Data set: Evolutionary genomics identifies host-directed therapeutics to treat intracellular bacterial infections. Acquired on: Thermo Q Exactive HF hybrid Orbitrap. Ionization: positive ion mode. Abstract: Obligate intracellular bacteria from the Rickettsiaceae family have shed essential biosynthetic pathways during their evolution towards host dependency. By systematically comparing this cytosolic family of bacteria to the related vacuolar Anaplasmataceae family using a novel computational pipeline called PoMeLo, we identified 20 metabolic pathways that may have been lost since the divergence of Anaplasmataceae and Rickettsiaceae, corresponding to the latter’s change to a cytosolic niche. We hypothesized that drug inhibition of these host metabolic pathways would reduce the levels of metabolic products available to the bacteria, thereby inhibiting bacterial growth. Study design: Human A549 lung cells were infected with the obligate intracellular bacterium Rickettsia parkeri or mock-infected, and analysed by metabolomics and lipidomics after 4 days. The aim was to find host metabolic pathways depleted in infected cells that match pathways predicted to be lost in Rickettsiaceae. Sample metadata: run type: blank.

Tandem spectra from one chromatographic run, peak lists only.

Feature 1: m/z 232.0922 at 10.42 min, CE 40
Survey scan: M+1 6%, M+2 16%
(232.0926; 100)
(224.1427; 6)
(53.9598; 5)
(66.8949; 5)

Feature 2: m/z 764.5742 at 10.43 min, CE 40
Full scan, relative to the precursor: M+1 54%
(102.1284; 100)
(60.0817; 9)
(85.1022; 1)

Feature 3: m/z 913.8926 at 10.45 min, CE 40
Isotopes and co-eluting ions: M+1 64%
(102.1284; 100)
(85.1020; 20)

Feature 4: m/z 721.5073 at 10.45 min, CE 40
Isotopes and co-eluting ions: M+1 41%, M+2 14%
(59.0613; 100)
(301.7936; 13)
(610.8934; 3)
(55.4772; 3)
(58.8281; 2)
(54.8817; 2)
(221.7391; 2)
(139.6528; 2)

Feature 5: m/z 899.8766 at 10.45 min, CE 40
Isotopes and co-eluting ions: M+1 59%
(88.1129; 100)
(71.0864; 6)
(301.7832; 2)

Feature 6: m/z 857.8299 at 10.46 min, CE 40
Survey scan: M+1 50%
(301.7885; 100)
(100.6977; 20)
(115.8872; 18)
(75.4132; 17)

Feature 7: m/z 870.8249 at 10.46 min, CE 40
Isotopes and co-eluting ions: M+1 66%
(595.7934; 100)
(768.0792; 99)
(102.1382; 82)
(62.9274; 80)

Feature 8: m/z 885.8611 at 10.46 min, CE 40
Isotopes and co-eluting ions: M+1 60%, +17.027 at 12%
(74.0973; 100)
(74.0610; 4)
(301.8065; 1)

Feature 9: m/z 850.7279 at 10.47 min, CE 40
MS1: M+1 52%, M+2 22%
(301.7985; 100)
(614.1628; 100)
(102.1288; 99)
(589.2209; 92)
(730.5947; 92)
(177.1904; 87)
(76.0513; 85)

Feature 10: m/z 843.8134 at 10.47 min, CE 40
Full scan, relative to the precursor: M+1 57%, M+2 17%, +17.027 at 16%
(301.8079; 100)
(305.4707; 46)
(223.0936; 46)
(193.6102; 43)
(68.6605; 42)
(279.1248; 40)
(91.6463; 40)
(256.3981; 38)
(80.8243; 35)

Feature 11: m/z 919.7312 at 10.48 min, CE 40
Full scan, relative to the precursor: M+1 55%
(834.7551; 100)
(107.9673; 27)
(301.7834; 18)
(88.1129; 5)
(102.1286; 5)
(95.0861; 5)
(67.0549; 5)
(71.0863; 4)
(69.0708; 4)
(85.1020; 4)
(742.1753; 4)
(445.0234; 3)
(202.7980; 3)

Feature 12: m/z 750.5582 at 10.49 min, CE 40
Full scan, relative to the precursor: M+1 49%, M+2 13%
(88.1128; 100)
(301.7888; 1)

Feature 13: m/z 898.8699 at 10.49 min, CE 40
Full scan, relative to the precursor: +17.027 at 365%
(88.1128; 100)
(71.0865; 5)
(301.7784; 3)
(301.8141; 2)
(66.8968; 1)
(84.0916; 1)
(156.1556; 1)

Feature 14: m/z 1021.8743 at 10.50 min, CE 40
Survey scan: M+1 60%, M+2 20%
(210.1104; 100)
(834.7551; 49)
(301.7869; 5)
(931.8586; 4)
(81.0698; 4)
(165.8381; 3)
(161.9484; 3)
(224.7793; 3)

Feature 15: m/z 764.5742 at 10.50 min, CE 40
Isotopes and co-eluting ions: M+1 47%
(102.1284; 100)
(60.0817; 9)
(85.1020; 1)

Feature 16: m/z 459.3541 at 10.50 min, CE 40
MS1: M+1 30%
(59.0613; 100)
(301.8056; 6)
(88.1129; 4)
(145.0424; 3)
(87.9826; 3)

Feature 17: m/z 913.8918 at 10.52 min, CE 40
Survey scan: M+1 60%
(102.1284; 100)
(85.1020; 18)

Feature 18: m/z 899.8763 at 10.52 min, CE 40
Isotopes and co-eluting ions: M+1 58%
(88.1128; 100)
(71.0864; 5)

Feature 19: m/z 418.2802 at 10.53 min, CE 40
(88.1128; 100)
(301.8012; 11)
(219.0515; 8)
(118.0792; 7)

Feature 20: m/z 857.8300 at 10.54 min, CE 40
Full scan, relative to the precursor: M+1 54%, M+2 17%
(301.7975; 100)
(397.4773; 21)
(136.0534; 19)
(345.2874; 19)
(173.1565; 18)

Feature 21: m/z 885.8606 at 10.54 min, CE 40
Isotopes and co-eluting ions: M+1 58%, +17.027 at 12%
(74.0973; 100)
(74.0610; 3)
(301.7928; 3)

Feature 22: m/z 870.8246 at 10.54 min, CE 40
(301.7989; 100)
(488.3002; 74)
(77.9973; 67)
(132.9910; 63)
(105.1159; 58)

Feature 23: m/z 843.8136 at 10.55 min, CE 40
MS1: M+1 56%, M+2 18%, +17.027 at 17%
(301.7889; 100)
(184.9827; 42)
(784.1153; 41)
(88.0666; 39)
(287.9697; 39)

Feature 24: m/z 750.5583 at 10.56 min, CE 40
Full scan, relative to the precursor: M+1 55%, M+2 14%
(88.1128; 100)

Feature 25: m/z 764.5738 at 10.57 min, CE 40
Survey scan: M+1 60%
(102.1283; 100)
(60.0817; 9)
(85.1019; 1)

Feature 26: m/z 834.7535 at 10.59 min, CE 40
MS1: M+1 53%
(834.7537; 100)
(301.8105; 29)
(67.0552; 21)
(95.0861; 18)
(592.5200; 17)
(81.0708; 17)
(69.0709; 16)
(71.0865; 15)
(301.7685; 13)
(85.1018; 10)
(109.1022; 9)
(177.1147; 8)
(83.0863; 8)
(322.7193; 8)
(77.0123; 8)
(239.0984; 7)

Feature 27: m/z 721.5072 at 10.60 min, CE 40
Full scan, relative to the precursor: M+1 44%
(59.0613; 100)
(301.7821; 4)
(83.0310; 2)
(127.8793; 2)
(59.0208; 2)
(501.2327; 2)

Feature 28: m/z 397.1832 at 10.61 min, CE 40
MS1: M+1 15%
(397.1833; 100)
(301.7817; 22)
(107.9670; 7)
(342.1450; 6)

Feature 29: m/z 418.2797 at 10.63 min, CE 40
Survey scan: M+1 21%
(88.1128; 100)
(301.7960; 14)
(333.9593; 10)
(138.6235; 9)
(52.8753; 9)
(194.5850; 9)
(58.3927; 8)
(55.4466; 8)
(53.8087; 8)
(169.2284; 8)
(117.4004; 7)

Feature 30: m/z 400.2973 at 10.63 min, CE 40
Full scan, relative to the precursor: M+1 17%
(88.1129; 100)
(86.4699; 9)
(75.7496; 8)
(51.9163; 7)
(67.4717; 7)

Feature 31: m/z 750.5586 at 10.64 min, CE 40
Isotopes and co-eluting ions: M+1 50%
(88.1128; 100)

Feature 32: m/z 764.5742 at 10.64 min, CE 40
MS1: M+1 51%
(102.1284; 100)
(60.0817; 10)
(85.1021; 1)

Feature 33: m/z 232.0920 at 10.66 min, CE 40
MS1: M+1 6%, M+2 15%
(232.0927; 100)
(131.3560; 5)
(77.2527; 5)
(122.5353; 4)
(165.7596; 4)
(76.8525; 4)
(62.1207; 4)
(77.7859; 4)

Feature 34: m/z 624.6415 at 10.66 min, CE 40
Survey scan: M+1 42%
(88.1128; 100)
(59.0613; 25)
(282.2787; 7)
(301.7797; 7)
(358.6693; 5)
(276.1453; 5)

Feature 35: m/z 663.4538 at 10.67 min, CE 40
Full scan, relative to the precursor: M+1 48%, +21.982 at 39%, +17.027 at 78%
(327.0787; 100)
(439.2040; 85)
(383.1412; 77)
(551.3289; 68)
(495.2662; 66)
(607.3926; 61)
(57.0708; 60)
(251.0474; 17)
(663.4587; 16)
(301.8018; 11)
(91.0553; 8)
(102.1286; 7)
(233.0363; 6)
(147.1172; 6)
(105.0708; 4)
(463.3106; 4)
(123.0085; 3)
(117.9379; 3)
(594.5461; 3)
(249.7567; 3)
(81.9894; 3)

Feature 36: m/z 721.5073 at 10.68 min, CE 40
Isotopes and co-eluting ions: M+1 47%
(59.0613; 100)
(301.7954; 3)
(86.0204; 2)
(278.1110; 2)

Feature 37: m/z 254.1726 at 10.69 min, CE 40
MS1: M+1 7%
(194.1157; 100)
(254.1736; 23)
(98.9849; 10)
(52.4734; 7)
(54.8275; 7)
(56.8745; 6)

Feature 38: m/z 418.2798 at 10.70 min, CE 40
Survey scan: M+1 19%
(88.1129; 100)
(301.7968; 27)
(102.1284; 10)
(79.1151; 8)

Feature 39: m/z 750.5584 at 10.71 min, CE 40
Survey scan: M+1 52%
(88.1129; 100)
(88.1294; 1)

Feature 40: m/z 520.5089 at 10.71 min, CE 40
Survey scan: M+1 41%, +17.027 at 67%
(264.2693; 100)
(520.5081; 65)
(502.4993; 51)
(102.1285; 32)
(67.0550; 29)
(69.0709; 28)
(280.2650; 26)
(55.0553; 21)
(93.0710; 20)
(57.0710; 20)
(79.0553; 19)
(82.0662; 18)
(81.0708; 14)
(83.0864; 13)
(282.2805; 13)
(95.0866; 11)
(88.1131; 11)
(121.1018; 10)
(301.8064; 10)
(71.0866; 10)
(107.0864; 10)
(301.7742; 8)
(83.0503; 8)
(135.1161; 8)
(97.1021; 8)
(413.8925; 8)
(96.0818; 8)
(89.0606; 7)

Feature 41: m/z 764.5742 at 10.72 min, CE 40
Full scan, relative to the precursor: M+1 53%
(102.1284; 100)
(60.0817; 8)
(85.1021; 2)
(102.1450; 1)

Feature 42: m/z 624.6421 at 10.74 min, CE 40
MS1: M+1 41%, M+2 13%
(88.1128; 100)
(59.0613; 14)
(301.7759; 10)
(282.2805; 5)
(400.0424; 5)
(69.0279; 4)
(439.9048; 4)
(173.8872; 4)
(270.2485; 4)
(330.1504; 4)
(99.9751; 4)

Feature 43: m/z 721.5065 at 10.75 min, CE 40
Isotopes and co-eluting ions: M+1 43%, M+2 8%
(59.0613; 100)
(301.7907; 5)
(397.2752; 3)
(531.9793; 2)
(160.1465; 2)
(626.2962; 2)
(473.4967; 2)
(337.3781; 2)

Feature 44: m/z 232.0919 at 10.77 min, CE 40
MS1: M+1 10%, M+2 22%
(232.0922; 100)
(209.7557; 4)
(174.1320; 4)

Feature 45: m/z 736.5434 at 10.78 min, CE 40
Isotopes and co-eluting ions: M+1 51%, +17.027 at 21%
(74.0973; 100)
(57.0709; 6)
(301.7870; 4)
(117.0572; 3)
(110.0713; 3)

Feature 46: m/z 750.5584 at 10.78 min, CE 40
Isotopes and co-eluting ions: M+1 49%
(88.1129; 100)
(88.1262; 1)

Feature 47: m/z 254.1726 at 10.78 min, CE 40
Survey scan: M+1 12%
(194.1157; 100)
(254.1726; 22)
(162.9993; 8)
(245.8432; 7)
(51.0787; 7)
(193.1647; 7)
(157.9940; 7)

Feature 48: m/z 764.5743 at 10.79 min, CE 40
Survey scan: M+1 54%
(102.1283; 100)
(60.0817; 8)
(85.1020; 1)

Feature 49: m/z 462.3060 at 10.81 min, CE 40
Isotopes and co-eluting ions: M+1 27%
(88.1129; 100)
(301.7831; 11)
(237.4474; 7)
(58.7005; 6)
(240.1063; 6)
(276.6437; 6)
(125.4672; 6)
(456.6004; 6)

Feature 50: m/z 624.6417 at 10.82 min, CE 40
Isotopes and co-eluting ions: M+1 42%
(88.1128; 100)
(59.0614; 15)
(301.7879; 14)
(282.2806; 5)
(589.5290; 4)
(464.1827; 4)

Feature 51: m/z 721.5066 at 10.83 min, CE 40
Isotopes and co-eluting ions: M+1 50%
(59.0613; 100)
(301.7838; 6)
(169.0098; 2)
(135.9870; 2)
(424.1046; 2)
